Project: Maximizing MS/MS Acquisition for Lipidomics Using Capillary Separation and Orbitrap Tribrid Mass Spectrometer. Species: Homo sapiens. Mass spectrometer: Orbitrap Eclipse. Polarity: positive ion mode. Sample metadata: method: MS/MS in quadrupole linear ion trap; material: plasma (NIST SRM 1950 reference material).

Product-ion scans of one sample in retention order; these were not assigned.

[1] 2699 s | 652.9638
385.736|262 427.792|248 428.186|113 443.073|103
469.795|372 485.042|169 511.978|569 526.938|387
554.018|999 586.067|105

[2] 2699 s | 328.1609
56.979|86 71.081|64 73.047|62 91.091|75
95.076|53 99.018|238 221.009|825 224.994|403
229.066|55 239.013|999

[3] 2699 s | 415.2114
56.972|51 71.056|51 72.963|95 74.022|90
111.076|83 119.132|999 120.033|563 128.990|58
345.025|83 345.960|151

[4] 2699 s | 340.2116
56.988|999 97.070|348 123.015|288 165.100|460
209.089|309 210.091|504 213.147|579 227.055|393
249.178|517 267.235|283

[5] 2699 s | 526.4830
89.084|125 100.128|999 102.117|269 184.074|109
202.000|106 375.822|123 384.889|125 399.739|131
400.791|244 476.387|230

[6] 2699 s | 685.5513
72.979|65 91.070|59 225.141|73 355.228|97
355.979|116 358.984|120 359.915|168 430.133|157
485.269|58 570.582|999

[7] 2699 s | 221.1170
56.986|81 73.079|951 74.014|512 88.056|81
91.060|999 92.064|557 162.092|61 165.916|65
180.056|83 207.912|73

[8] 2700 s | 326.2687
56.965|417 58.918|999 71.075|214 85.075|194
88.066|395 117.116|269 121.075|201 165.108|193
183.056|317 241.925|833

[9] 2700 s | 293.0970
56.963|109 58.974|102 95.023|82 105.139|73
123.066|999 148.964|248 193.068|68 196.994|205
233.008|74 275.014|72

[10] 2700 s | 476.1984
142.018|999 202.106|451 222.029|450 227.092|470
239.089|555 240.167|452 298.099|435 300.137|732
301.930|776 372.060|736

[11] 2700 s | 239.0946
57.000|193 59.003|159 91.018|393 92.060|221
111.070|179 137.981|202 142.077|301 147.102|161
212.058|211 222.153|999

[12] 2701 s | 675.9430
355.766|215 369.398|999 383.814|465 398.788|197
425.870|391 467.903|569 482.805|218 509.849|547
524.867|333 552.018|665

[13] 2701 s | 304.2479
54.940|95 69.013|999 81.069|104 99.021|207
113.011|386 199.207|160 211.919|81 215.129|127
276.079|105 286.035|129

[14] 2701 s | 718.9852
384.929|999 429.726|595 441.925|572 514.013|770
524.826|816 526.865|522 545.649|529 552.942|612
658.858|887 659.171|723

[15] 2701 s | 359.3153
71.040|78 72.985|110 81.030|66 91.044|89
95.010|69 98.989|999 100.030|344 177.131|133
270.103|175 341.045|120

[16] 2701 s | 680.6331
312.227|516 472.815|164 495.245|477 495.673|135
512.015|102 515.025|195 551.332|999 607.491|802
662.626|386 663.421|329

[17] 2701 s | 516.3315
74.018|109 85.027|348 88.055|529 100.017|120
119.023|999 127.058|215 135.153|110 327.284|269
355.249|526 369.129|128

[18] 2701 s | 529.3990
85.000|42 86.030|93 124.995|19 145.075|19
184.027|999 346.110|20 406.396|22 411.470|25
510.979|30 511.380|187

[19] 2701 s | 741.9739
184.108|310 410.653|856 425.962|383 467.893|537
494.751|645 509.921|967 537.002|999 576.784|389
618.788|885 619.145|405

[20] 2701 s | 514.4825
88.098|999 89.113|199 357.832|88 371.896|75
379.231|39 385.785|167 399.428|41 400.066|88
427.680|36 455.263|41

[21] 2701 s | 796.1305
102.071|999 184.003|586 510.928|64 525.860|56
530.877|59 551.863|51 553.149|164 640.843|54
754.469|68 778.446|52

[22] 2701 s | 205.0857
56.950|313 87.933|386 118.980|292 132.928|421
149.037|461 149.971|999 160.011|449 163.989|521
177.958|875 188.122|644

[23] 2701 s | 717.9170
184.109|300 386.762|339 470.889|584 485.820|509
512.916|999 516.862|288 524.077|393 565.936|268
580.968|427 607.926|374

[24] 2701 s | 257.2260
57.074|999 69.019|346 80.989|447 95.031|611
108.104|322 109.092|387 121.054|390 142.146|578
147.088|511 160.974|318

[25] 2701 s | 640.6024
95.125|134 97.130|275 147.183|147 149.021|120
283.271|307 369.364|999 473.534|129 542.977|137
569.350|123 605.604|308

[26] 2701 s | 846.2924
148.973|615 167.092|392 221.171|836 224.824|417
225.153|560 238.931|999 295.182|305 298.791|344
549.681|260 575.530|312

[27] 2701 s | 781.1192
146.880|156 184.064|781 442.804|211 509.929|163
551.958|485 576.418|331 584.046|224 598.574|999
722.436|363 763.894|148

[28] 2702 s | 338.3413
57.023|645 97.044|725 100.133|999 182.143|745
193.066|570 209.979|561 213.229|823 221.052|594
227.235|694 249.140|765

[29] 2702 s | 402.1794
71.032|554 226.050|813 227.076|763 228.104|662
239.130|543 240.941|444 242.044|473 298.047|999
301.870|439 363.116|597

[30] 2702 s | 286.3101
57.085|999 71.036|238 83.063|190 85.072|316
95.067|239 125.014|242 139.091|185 151.093|193
153.036|270 269.940|312
